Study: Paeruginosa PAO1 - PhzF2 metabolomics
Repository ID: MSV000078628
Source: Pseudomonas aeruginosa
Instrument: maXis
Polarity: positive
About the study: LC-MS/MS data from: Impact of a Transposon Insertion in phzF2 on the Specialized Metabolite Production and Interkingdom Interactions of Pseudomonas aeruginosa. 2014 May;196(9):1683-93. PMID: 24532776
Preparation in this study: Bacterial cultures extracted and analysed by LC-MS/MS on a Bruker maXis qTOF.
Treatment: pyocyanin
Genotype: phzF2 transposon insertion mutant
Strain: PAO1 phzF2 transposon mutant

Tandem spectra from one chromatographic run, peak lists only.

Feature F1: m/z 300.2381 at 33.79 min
115.056; 13 / 144.075; 14 / 159.068; 100 / 160.072; 34 / 168.081; 12 / 172.076; 72 / 173.084; 14 / 174.092; 20 / 184.075; 74 / 185.082; 73 / 186.090; 32 / 198.100; 13 / 199.097; 12 / 212.112; 11 / 258.222; 14 / 284.037; 12 / 298.216; 90

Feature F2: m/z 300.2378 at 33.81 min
120.044; 2 / 159.069; 15 / 160.070; 1 / 169.090; 2 / 172.076; 15 / 173.077; 2 / 184.076; 7 / 185.085; 3 / 186.090; 2 / 228.141; 1 / 240.143; 2 / 242.162; 2 / 272.204; 2 / 284.026; 2 / 295.773; 2 / 298.217; 6 / 300.233; 100

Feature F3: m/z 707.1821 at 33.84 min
158.963; 71 / 169.033; 40 / 207.035; 35 / 223.067; 27 / 224.061; 40 / 226.061; 35 / 226.955; 45 / 238.027; 36 / 267.997; 38 / 270.002; 38 / 283.049; 29 / 285.015; 36 / 287.020; 35 / 299.064; 33 / 301.065; 31 / 341.018; 64 / 355.066; 71 / 356.073; 76 / 357.068; 78 / 358.064; 100 / 360.028; 53 / 363.020; 38 / 369.156; 40 / 371.080; 35 / 373.109; 82 / 377.265; 40 / 389.842; 36 / 429.084; 69 / 430.088; 36 / 431.098; 24 / 433.069; 42

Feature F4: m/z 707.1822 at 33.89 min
158.961; 6 / 161.963; 7 / 223.062; 18 / 224.081; 6 / 225.057; 7 / 226.951; 10 / 265.953; 8 / 281.044; 8 / 285.019; 8 / 296.865; 8 / 297.002; 11 / 301.061; 8 / 329.097; 8 / 343.016; 6 / 355.066; 6 / 356.072; 9 / 357.070; 11 / 358.059; 7 / 359.036; 12 / 360.037; 6 / 361.025; 12 / 371.101; 18 / 372.103; 9 / 373.099; 7 / 374.088; 13 / 375.082; 9 / 429.091; 6 / 430.093; 9 / 431.084; 11 / 432.091; 10 / 433.084; 12 / 447.131; 6 / 485.120; 7 / 707.172; 100

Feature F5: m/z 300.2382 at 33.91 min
118.067; 14 / 158.865; 13 / 159.069; 100 / 160.075; 11 / 161.086; 14 / 172.075; 42 / 173.079; 34 / 184.074; 12 / 186.218; 14 / 188.106; 13 / 189.083; 13 / 287.353; 14 / 298.216; 12

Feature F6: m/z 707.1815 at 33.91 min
133.085; 43 / 223.063; 41 / 225.055; 31 / 226.948; 35 / 227.044; 35 / 281.053; 31 / 282.042; 57 / 287.008; 41 / 288.011; 37 / 299.071; 39 / 299.185; 41 / 300.077; 39 / 301.062; 31 / 305.022; 47 / 345.108; 41 / 353.080; 39 / 353.121; 37 / 355.069; 100 / 356.071; 59 / 357.072; 61 / 358.068; 59 / 360.026; 57 / 361.025; 61 / 364.929; 41 / 371.103; 33 / 374.101; 75 / 413.195; 43 / 415.205; 35 / 429.084; 29 / 430.080; 43 / 431.086; 47 / 451.203; 43

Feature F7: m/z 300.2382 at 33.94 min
80.101; 37 / 159.067; 100 / 160.073; 39 / 172.076; 50 / 215.130; 50

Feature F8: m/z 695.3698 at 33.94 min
139.120; 9 / 177.009; 10 / 220.940; 6 / 251.044; 6 / 253.087; 8 / 264.280; 7 / 288.921; 8 / 293.122; 6 / 359.170; 6 / 366.139; 8 / 367.992; 8 / 425.295; 8 / 525.230; 100 / 526.233; 33 / 527.232; 15 / 528.241; 5 / 627.320; 7 / 695.361; 30

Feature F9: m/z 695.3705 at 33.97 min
113.062; 6 / 193.047; 5 / 204.086; 4 / 216.920; 5 / 233.115; 4 / 252.047; 5 / 367.147; 5 / 403.246; 5 / 525.091; 4 / 525.228; 100 / 526.234; 32 / 526.313; 5 / 527.236; 4 / 543.248; 3 / 695.363; 41

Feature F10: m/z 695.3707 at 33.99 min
189.010; 5 / 233.111; 7 / 251.053; 8 / 288.925; 3 / 310.306; 4 / 325.112; 5 / 371.184; 4 / 385.234; 7 / 492.219; 4 / 524.930; 4 / 525.228; 100 / 526.231; 34 / 526.285; 3 / 527.232; 3 / 528.248; 6 / 569.219; 4 / 583.261; 4

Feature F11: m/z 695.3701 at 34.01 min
177.014; 3 / 202.998; 3 / 215.095; 4 / 251.053; 7 / 287.120; 4 / 288.936; 3 / 366.140; 4 / 367.257; 4 / 455.110; 4 / 496.015; 3 / 525.228; 100 / 526.230; 23 / 528.224; 3 / 543.234; 3 / 554.265; 3 / 607.419; 4 / 691.328; 4

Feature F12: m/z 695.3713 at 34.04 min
104.989; 5 / 177.010; 4 / 251.050; 6 / 374.155; 4 / 379.177; 5 / 421.213; 5 / 525.229; 100 / 526.233; 27 / 527.232; 14 / 528.225; 4 / 543.227; 5 / 695.362; 40

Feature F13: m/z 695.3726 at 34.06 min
65.997; 6 / 121.103; 5 / 163.147; 5 / 204.085; 4 / 215.106; 4 / 220.940; 4 / 226.962; 4 / 233.110; 3 / 249.105; 4 / 251.057; 3 / 358.055; 5 / 385.262; 5 / 525.229; 100 / 526.231; 43 / 527.234; 15

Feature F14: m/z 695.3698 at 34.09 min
104.991; 5 / 235.057; 4 / 251.049; 3 / 277.724; 6 / 367.252; 3 / 379.165; 8 / 430.303; 5 / 520.116; 6 / 525.225; 100 / 526.232; 17 / 526.405; 4 / 527.243; 4 / 528.237; 4 / 543.235; 5

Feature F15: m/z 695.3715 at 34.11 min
158.968; 5 / 186.077; 6 / 204.092; 7 / 215.103; 5 / 251.049; 9 / 355.061; 5 / 375.112; 4 / 379.172; 5 / 452.200; 6 / 525.162; 5 / 525.227; 100 / 526.234; 49 / 527.236; 7 / 527.272; 5 / 543.233; 11 / 549.306; 5 / 578.520; 7

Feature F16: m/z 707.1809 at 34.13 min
117.088; 8 / 165.095; 9 / 167.056; 8 / 187.991; 9 / 199.063; 9 / 203.018; 9 / 223.066; 16 / 225.062; 24 / 226.040; 8 / 226.955; 8 / 283.058; 8 / 284.999; 8 / 285.083; 8 / 287.008; 12 / 294.936; 9 / 299.058; 23 / 300.058; 10 / 301.053; 16 / 324.983; 8 / 355.069; 12 / 356.073; 23 / 357.066; 43 / 358.071; 17 / 359.038; 13 / 360.032; 10 / 364.037; 10 / 371.114; 14 / 372.108; 18 / 373.104; 23 / 429.090; 13 / 430.085; 13 / 432.075; 12 / 433.083; 13 / 447.120; 8 / 490.262; 8 / 707.173; 100

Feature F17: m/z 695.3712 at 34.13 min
106.080; 7 / 158.963; 6 / 220.931; 9 / 251.052; 8 / 288.921; 9 / 372.215; 5 / 379.167; 6 / 385.216; 5 / 523.132; 5 / 525.226; 100 / 526.174; 7 / 526.230; 23 / 527.234; 19 / 543.231; 4

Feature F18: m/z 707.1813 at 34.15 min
129.988; 27 / 149.048; 27 / 158.962; 29 / 223.068; 64 / 224.067; 54 / 225.066; 30 / 226.949; 46 / 227.037; 26 / 239.093; 27 / 281.057; 30 / 288.936; 30 / 297.093; 50 / 299.072; 21 / 331.102; 47 / 342.028; 31 / 353.125; 29 / 355.069; 49 / 356.070; 63 / 357.069; 100 / 358.079; 41 / 359.038; 44 / 359.076; 46 / 360.029; 79 / 361.030; 33 / 362.031; 49 / 371.094; 29 / 371.184; 29 / 372.092; 24 / 374.096; 40 / 413.205; 24 / 431.074; 39 / 431.217; 23

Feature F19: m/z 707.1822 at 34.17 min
149.043; 5 / 223.064; 18 / 224.062; 9 / 225.054; 5 / 226.061; 5 / 226.950; 12 / 228.036; 6 / 252.872; 6 / 281.054; 5 / 285.022; 7 / 294.939; 7 / 299.061; 5 / 300.085; 5 / 314.076; 5 / 319.107; 5 / 355.070; 9 / 356.065; 9 / 357.067; 12 / 358.071; 8 / 360.026; 4 / 360.074; 4 / 361.033; 5 / 362.031; 4 / 372.092; 8 / 373.097; 11 / 374.093; 7 / 387.381; 5 / 391.115; 5 / 429.080; 5 / 431.085; 7 / 487.229; 5 / 499.218; 6 / 707.172; 100

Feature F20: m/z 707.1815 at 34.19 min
149.050; 25 / 158.968; 59 / 184.885; 37 / 223.067; 100 / 225.067; 22 / 226.052; 59 / 226.950; 59 / 234.893; 36 / 283.049; 34 / 285.013; 95 / 297.086; 59 / 298.090; 24 / 299.062; 59 / 300.059; 27 / 341.020; 24 / 343.005; 34 / 355.071; 63 / 356.070; 90 / 357.070; 88 / 358.066; 78 / 359.025; 36 / 361.028; 68 / 371.104; 37 / 372.103; 59 / 373.097; 27 / 429.088; 46 / 430.098; 29 / 431.082; 91 / 432.092; 27 / 446.128; 44 / 484.118; 39 / 561.243; 37

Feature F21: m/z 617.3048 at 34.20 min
171.138; 83 / 177.089; 100 / 240.099; 40 / 264.263; 46 / 285.153; 50 / 289.179; 42 / 295.151; 40 / 345.121; 46 / 373.289; 50 / 399.169; 27 / 495.258; 35 / 528.878; 48

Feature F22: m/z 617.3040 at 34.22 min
105.035; 27 / 111.049; 27 / 123.038; 28 / 165.054; 31 / 177.090; 100 / 178.096; 25 / 206.026; 28 / 259.891; 27 / 276.043; 28 / 280.891; 27 / 289.151; 27 / 345.125; 25 / 399.180; 24 / 495.246; 17

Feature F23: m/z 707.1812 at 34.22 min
115.006; 30 / 149.052; 30 / 158.960; 36 / 223.060; 39 / 224.065; 30 / 225.041; 28 / 226.060; 48 / 226.951; 41 / 227.044; 39 / 242.926; 30 / 282.038; 30 / 286.016; 72 / 296.987; 30 / 297.082; 38 / 298.092; 30 / 299.060; 39 / 299.088; 31 / 300.056; 36 / 301.056; 33 / 337.076; 34 / 341.019; 30 / 355.068; 100 / 356.072; 100 / 357.066; 84 / 358.066; 75 / 360.028; 31 / 371.111; 48 / 372.114; 42 / 375.073; 31 / 390.230; 36 / 429.088; 39 / 430.076; 30 / 431.091; 33 / 439.124; 30 / 535.477; 31 / 643.370; 30

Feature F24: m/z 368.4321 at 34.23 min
92.057; 88 / 106.083; 88 / 135.044; 80 / 309.119; 76 / 324.329; 84 / 325.341; 100

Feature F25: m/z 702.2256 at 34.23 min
152.104; 8 / 158.966; 12 / 167.050; 8 / 221.081; 14 / 223.063; 34 / 224.061; 13 / 225.039; 20 / 226.949; 67 / 227.039; 8 / 239.091; 8 / 281.049; 11 / 285.006; 10 / 294.939; 15 / 297.083; 23 / 299.064; 24 / 300.062; 14 / 301.082; 9 / 341.011; 10 / 342.025; 16 / 355.070; 100 / 356.071; 39 / 357.071; 26 / 359.029; 36 / 360.036; 13 / 362.031; 8 / 362.937; 8 / 371.099; 41 / 372.103; 26 / 413.198; 9 / 424.900; 9 / 429.092; 47 / 430.090; 21 / 431.091; 9 / 445.120; 9 / 446.110; 10 / 447.123; 12

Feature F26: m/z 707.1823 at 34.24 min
147.066; 28 / 151.040; 33 / 158.958; 26 / 223.061; 61 / 225.039; 29 / 225.070; 26 / 226.951; 100 / 227.045; 35 / 227.952; 51 / 243.078; 29 / 281.058; 28 / 285.011; 26 / 286.999; 39 / 288.010; 28 / 300.886; 29 / 308.906; 28 / 341.019; 28 / 342.020; 28 / 343.006; 49 / 355.075; 67 / 356.068; 91 / 356.119; 28 / 357.068; 94 / 359.029; 49 / 360.022; 42 / 362.023; 32 / 371.097; 29 / 372.103; 57 / 373.100; 78 / 375.085; 29 / 429.085; 35 / 431.091; 35 / 445.138; 32 / 446.115; 39 / 512.818; 29 / 705.076; 29

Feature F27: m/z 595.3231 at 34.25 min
105.034; 19 / 106.038; 10 / 111.042; 28 / 123.044; 15 / 123.084; 8 / 123.120; 10 / 127.110; 7 / 129.057; 13 / 149.976; 10 / 165.095; 8 / 177.090; 100 / 178.095; 22 / 183.102; 23 / 201.108; 59 / 201.866; 8 / 202.119; 6 / 255.158; 8 / 256.161; 5 / 273.170; 45 / 274.178; 19 / 377.194; 48 / 377.236; 10 / 378.196; 33 / 401.217; 30 / 402.213; 11 / 403.232; 14 / 412.225; 11 / 505.345; 8 / 552.362; 6

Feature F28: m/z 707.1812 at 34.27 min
133.085; 31 / 223.063; 50 / 224.059; 28 / 225.059; 46 / 226.955; 46 / 232.983; 30 / 267.004; 28 / 270.989; 28 / 281.051; 20 / 282.049; 55 / 283.051; 34 / 295.971; 35 / 297.077; 65 / 298.084; 37 / 299.060; 41 / 300.051; 23 / 341.018; 46 / 355.069; 76 / 356.077; 100 / 357.069; 85 / 358.065; 47 / 359.025; 24 / 360.025; 27 / 361.025; 41 / 363.019; 30 / 364.889; 28 / 365.273; 26 / 371.101; 49 / 371.141; 26 / 372.101; 78 / 373.096; 41 / 374.100; 27 / 431.090; 47 / 505.113; 22 / 599.340; 31 / 693.117; 26

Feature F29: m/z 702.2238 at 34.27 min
101.058; 8 / 147.068; 8 / 149.048; 12 / 158.965; 30 / 221.099; 8 / 223.061; 31 / 224.064; 14 / 226.046; 8 / 226.952; 52 / 241.073; 8 / 266.995; 8 / 268.979; 11 / 281.050; 16 / 282.053; 11 / 294.939; 20 / 297.081; 58 / 298.084; 10 / 299.064; 29 / 300.066; 14 / 341.013; 17 / 355.006; 8 / 355.070; 100 / 356.069; 34 / 357.067; 21 / 358.063; 9 / 359.028; 33 / 360.022; 16 / 371.101; 44 / 372.099; 19 / 373.087; 9 / 374.095; 11 / 429.089; 15 / 430.088; 16 / 432.083; 20 / 445.115; 15 / 446.127; 13

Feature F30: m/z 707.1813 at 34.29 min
150.052; 43 / 158.970; 55 / 167.048; 39 / 209.020; 45 / 223.066; 57 / 224.066; 38 / 225.035; 32 / 225.062; 77 / 226.949; 68 / 227.037; 36 / 285.002; 34 / 286.015; 29 / 294.936; 36 / 297.075; 54 / 299.059; 86 / 301.059; 25 / 343.007; 36 / 355.068; 68 / 357.062; 84 / 358.065; 80 / 359.028; 46 / 360.031; 61 / 361.025; 70 / 371.096; 39 / 372.099; 66 / 373.099; 46 / 373.174; 43 / 374.077; 34 / 429.089; 80 / 430.092; 100 / 431.092; 52 / 432.093; 68 / 432.133; 39 / 446.099; 34 / 446.132; 68 / 691.124; 41

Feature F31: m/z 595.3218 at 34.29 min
50.971; 4 / 101.062; 4 / 105.034; 5 / 106.035; 6 / 111.046; 19 / 112.055; 4 / 129.059; 4 / 137.101; 5 / 165.094; 5 / 177.091; 100 / 178.093; 16 / 183.102; 11 / 195.100; 7 / 195.127; 5 / 201.113; 39 / 202.117; 7 / 225.102; 5 / 252.879; 5 / 273.170; 48 / 274.174; 25 / 275.178; 4 / 311.161; 4 / 337.233; 4 / 377.198; 36 / 377.261; 4 / 378.203; 10 / 379.190; 7 / 401.215; 16 / 402.218; 12 / 403.236; 5 / 412.223; 4 / 412.254; 5 / 473.271; 7 / 474.268; 7 / 525.287; 5 / 577.298; 6

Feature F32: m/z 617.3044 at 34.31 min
105.032; 26 / 131.072; 16 / 133.087; 17 / 177.091; 100 / 178.096; 25 / 201.110; 14 / 241.105; 16 / 255.157; 17 / 295.149; 21 / 296.166; 13 / 345.126; 23 / 399.181; 26 / 441.208; 12 / 495.254; 39 / 496.268; 37

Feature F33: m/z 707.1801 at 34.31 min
169.056; 36 / 186.196; 22 / 223.061; 21 / 225.043; 22 / 228.048; 25 / 264.903; 21 / 267.000; 21 / 281.065; 21 / 282.052; 25 / 285.015; 22 / 286.013; 25 / 294.936; 62 / 297.078; 29 / 298.087; 21 / 299.063; 43 / 300.061; 36 / 342.022; 40 / 344.022; 26 / 355.075; 67 / 356.071; 42 / 357.072; 100 / 358.085; 27 / 359.060; 58 / 360.036; 34 / 363.023; 22 / 366.114; 24 / 371.097; 24 / 373.106; 33 / 375.093; 21 / 381.288; 21 / 429.088; 38 / 430.079; 26 / 431.087; 39 / 432.089; 45 / 433.875; 28 / 594.823; 22

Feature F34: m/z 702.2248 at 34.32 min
149.046; 16 / 150.049; 18 / 158.962; 24 / 215.118; 10 / 223.063; 47 / 224.176; 10 / 225.043; 15 / 226.952; 41 / 242.081; 10 / 281.049; 12 / 282.051; 16 / 285.013; 18 / 285.244; 12 / 286.007; 15 / 294.939; 18 / 297.083; 29 / 299.064; 39 / 300.063; 13 / 301.058; 11 / 341.017; 17 / 342.017; 17 / 355.070; 100 / 356.069; 68 / 357.067; 27 / 358.067; 13 / 359.027; 39 / 360.033; 19 / 361.020; 16 / 371.101; 44 / 372.104; 23 / 373.096; 19 / 415.046; 13 / 429.085; 48 / 430.092; 10 / 431.094; 14 / 445.126; 18

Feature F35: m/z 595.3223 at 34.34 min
101.059; 4 / 105.034; 17 / 111.045; 8 / 112.049; 3 / 113.045; 4 / 129.053; 10 / 130.060; 3 / 137.097; 6 / 144.928; 4 / 166.088; 4 / 167.099; 4 / 175.080; 4 / 177.091; 100 / 178.093; 18 / 181.203; 3 / 183.100; 11 / 195.102; 3 / 201.111; 40 / 202.116; 6 / 219.122; 3 / 255.164; 10 / 273.168; 63 / 274.176; 8 / 320.860; 3 / 377.195; 42 / 378.201; 14 / 379.202; 5 / 401.217; 20 / 402.219; 10 / 403.227; 3 / 417.129; 3 / 473.291; 4 / 474.287; 4 / 505.255; 3 / 505.353; 4 / 506.234; 3

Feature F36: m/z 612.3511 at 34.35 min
105.032; 40 / 111.043; 18 / 117.056; 14 / 121.011; 14 / 129.055; 23 / 135.009; 14 / 177.092; 100 / 178.095; 14 / 201.113; 24 / 202.116; 18 / 226.959; 14 / 239.092; 14 / 240.093; 15 / 273.168; 36 / 274.175; 23 / 281.055; 14 / 282.054; 14 / 355.065; 21 / 377.196; 31 / 378.196; 23 / 399.180; 14 / 401.219; 55 / 402.220; 35 / 419.001; 11 / 473.280; 13 / 495.262; 10 / 524.160; 14

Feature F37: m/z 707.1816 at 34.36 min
149.048; 5 / 223.071; 10 / 224.087; 4 / 226.065; 4 / 226.954; 11 / 228.953; 4 / 245.076; 5 / 268.004; 5 / 268.974; 5 / 281.042; 4 / 284.026; 4 / 285.020; 4 / 285.120; 5 / 286.012; 6 / 287.015; 5 / 296.999; 4 / 297.081; 8 / 298.082; 5 / 355.072; 6 / 356.070; 14 / 357.072; 14 / 358.073; 7 / 358.112; 4 / 359.042; 7 / 360.031; 5 / 371.100; 14 / 372.111; 4 / 373.095; 7 / 429.077; 7 / 430.087; 4 / 430.915; 4 / 431.085; 8 / 432.079; 4 / 445.120; 6 / 451.119; 4 / 707.172; 100

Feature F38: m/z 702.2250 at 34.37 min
158.967; 20 / 167.057; 25 / 217.076; 11 / 223.064; 59 / 226.952; 68 / 227.949; 10 / 281.051; 24 / 282.050; 10 / 285.011; 14 / 294.941; 23 / 295.107; 10 / 295.941; 10 / 297.084; 34 / 299.060; 40 / 341.007; 17 / 355.070; 100 / 356.076; 30 / 356.207; 10 / 357.066; 27 / 358.069; 14 / 359.033; 35 / 361.020; 14 / 362.918; 16 / 371.031; 10 / 371.104; 50 / 372.105; 17 / 373.092; 49 / 429.086; 57 / 430.095; 11 / 430.913; 19 / 431.090; 19 / 432.100; 15 / 445.123; 15 / 446.112; 19 / 447.108; 13 / 508.224; 11

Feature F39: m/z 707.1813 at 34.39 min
103.042; 4 / 133.012; 4 / 158.964; 4 / 223.063; 5 / 224.067; 8 / 226.948; 5 / 227.202; 4 / 229.028; 4 / 240.100; 4 / 264.277; 4 / 281.005; 4 / 281.054; 4 / 297.094; 4 / 299.052; 6 / 299.078; 4 / 300.087; 4 / 301.063; 6 / 343.026; 5 / 355.067; 8 / 356.069; 7 / 357.072; 17 / 358.074; 6 / 359.034; 5 / 359.066; 6 / 360.028; 7 / 362.028; 4 / 363.026; 4 / 372.103; 5 / 373.105; 7 / 374.096; 4 / 429.086; 4 / 431.086; 8 / 433.106; 7 / 446.104; 5 / 672.343; 4 / 707.171; 100

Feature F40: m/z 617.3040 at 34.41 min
177.089; 100 / 178.099; 33 / 226.955; 41 / 273.174; 35 / 288.879; 39 / 344.949; 39 / 346.130; 31 / 379.199; 37 / 481.284; 37
